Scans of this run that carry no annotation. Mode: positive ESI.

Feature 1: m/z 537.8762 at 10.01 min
(525.2919,61.4);(463.2429,34.3);(375.1940,24.8);(333.1850,36.2);(311.2902,25.0);(289.1593,51.7);(221.1352,24.8);(210.1150,30.2);(188.1037,77.9);(178.1193,45.0);(177.1122,74.8);(169.1941,37.4);(166.0885,57.1);(155.0977,29.3);(144.0758,72.1);(133.0855,100.0)

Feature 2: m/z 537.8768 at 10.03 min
(525.2863,23.4);(419.2208,28.8);(289.1606,41.6);(232.1275,21.6);(221.1372,46.5);(177.1118,71.2);(166.0885,36.6);(144.0766,69.6);(133.0870,100.0);(102.0687,27.5)

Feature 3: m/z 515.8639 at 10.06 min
(333.1874,30.0);(221.1416,49.0);(188.1020,28.5);(177.1121,100.0);(166.0921,34.4);(144.0750,49.8);(133.0853,99.0)

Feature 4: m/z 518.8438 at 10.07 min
(518.8441,32.7);(516.3951,100.0);(515.3904,22.8);(177.1109,3.3);(166.0869,4.9);(133.0845,4.3)

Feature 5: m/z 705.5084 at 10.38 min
(705.5098,100.0);(133.0868,5.5)

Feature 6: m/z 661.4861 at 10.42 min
(661.4864,100.0)

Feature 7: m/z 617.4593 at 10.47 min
(617.4599,100.0)

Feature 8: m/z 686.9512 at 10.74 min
(686.9485,100.0);(333.1801,9.8);(188.1042,7.0);(166.0856,9.4);(144.0752,14.8);(133.0882,8.3)

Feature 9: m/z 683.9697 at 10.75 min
(419.2080,49.5);(333.1872,51.9);(177.1114,92.0);(175.0993,63.6);(166.0871,58.9);(133.0874,100.0)

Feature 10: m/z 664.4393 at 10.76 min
(664.4355,100.0);(333.1895,8.2);(221.1350,5.2);(188.1014,7.1);(177.1134,7.1);(166.0879,6.5);(144.0762,8.3);(133.0849,9.7)

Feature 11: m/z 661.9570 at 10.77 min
(657.3533,21.7);(421.2372,21.3);(419.2104,36.7);(377.2070,42.6);(333.1830,27.6);(221.1397,45.1);(210.1141,35.1);(188.1012,28.2);(177.1105,75.8);(166.0892,21.7);(144.0757,47.8);(133.0862,100.0);(117.0900,21.9)

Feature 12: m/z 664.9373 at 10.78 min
(664.9338,100.0);(377.2160,6.8);(177.1084,8.1);(166.0895,9.1);(133.0864,8.8)

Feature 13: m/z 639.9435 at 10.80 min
(613.3348,33.0);(377.2158,33.6);(254.1428,25.9);(221.1352,45.0);(177.1102,86.6);(166.0878,55.9);(144.0764,100.0);(133.0860,93.2)

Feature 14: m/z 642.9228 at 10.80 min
(642.9229,100.0);(463.2517,4.6);(421.2386,6.5);(221.1386,5.2);(188.1036,11.5);(177.1098,6.6);(166.0846,7.8);(144.0732,8.1);(133.0865,9.8)

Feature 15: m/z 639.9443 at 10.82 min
(377.2057,39.7);(283.2641,42.6);(188.1007,33.6);(177.1111,77.2);(166.0895,100.0);(144.0737,41.4);(133.0834,67.3)

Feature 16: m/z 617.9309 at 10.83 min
(615.4431,100.0);(613.3391,24.6);(421.2223,26.3);(377.2062,24.3);(333.1870,46.1);(289.1554,21.5);(221.1419,20.9);(210.1108,20.6);(188.1003,33.5);(178.1149,41.5);(177.1116,66.3);(166.0888,21.7);(144.0761,70.0);(133.0846,70.6)

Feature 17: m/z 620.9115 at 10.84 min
(620.9094,100.0);(422.2353,5.2);(421.2395,4.3);(375.1909,4.2);(188.1033,4.7);(177.1125,8.5);(144.0771,7.2);(133.0863,12.8)

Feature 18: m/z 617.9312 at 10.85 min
(615.4392,37.5);(613.3469,68.2);(499.3647,34.8);(457.3097,28.1);(377.2163,34.6);(333.1816,40.1);(232.1247,25.3);(221.1394,34.8);(188.1022,26.4);(177.1100,100.0);(166.0919,56.3);(144.0740,70.0);(133.0856,72.8)

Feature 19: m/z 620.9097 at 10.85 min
(620.9087,100.0);(177.1086,5.0);(144.0747,9.1);(133.0842,5.2)

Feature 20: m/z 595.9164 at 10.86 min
(499.3541,20.1);(485.3379,22.0);(471.3274,29.6);(419.2288,23.3);(377.2070,57.2);(333.1818,26.9);(221.1385,19.4);(188.1006,30.7);(177.1109,100.0);(175.0938,19.6);(166.0898,36.3);(144.0780,38.7);(133.0851,87.1)

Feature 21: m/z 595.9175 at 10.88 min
(569.3108,24.7);(421.2408,40.2);(377.2094,29.0);(177.1111,58.9);(166.0879,45.9);(133.0841,100.0)

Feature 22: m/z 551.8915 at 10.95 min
(525.2894,64.0);(221.1357,48.8);(199.1250,39.9);(177.1123,100.0);(144.0770,64.6);(133.0852,52.0)

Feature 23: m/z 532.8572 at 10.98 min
(532.8568,100.0);(333.1896,12.5);(177.1132,14.1);(166.0850,8.2);(133.0869,14.7)

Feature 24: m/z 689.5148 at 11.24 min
(689.5164,100.0)

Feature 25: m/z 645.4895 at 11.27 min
(645.4897,100.0)

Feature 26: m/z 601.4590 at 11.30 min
(601.4620,100.0)

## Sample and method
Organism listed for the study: Homo sapiens
MS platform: maXis
Health: no asthma
Material: child mattress dust
Study: Mattress Dust
Tags: asthma
Accession: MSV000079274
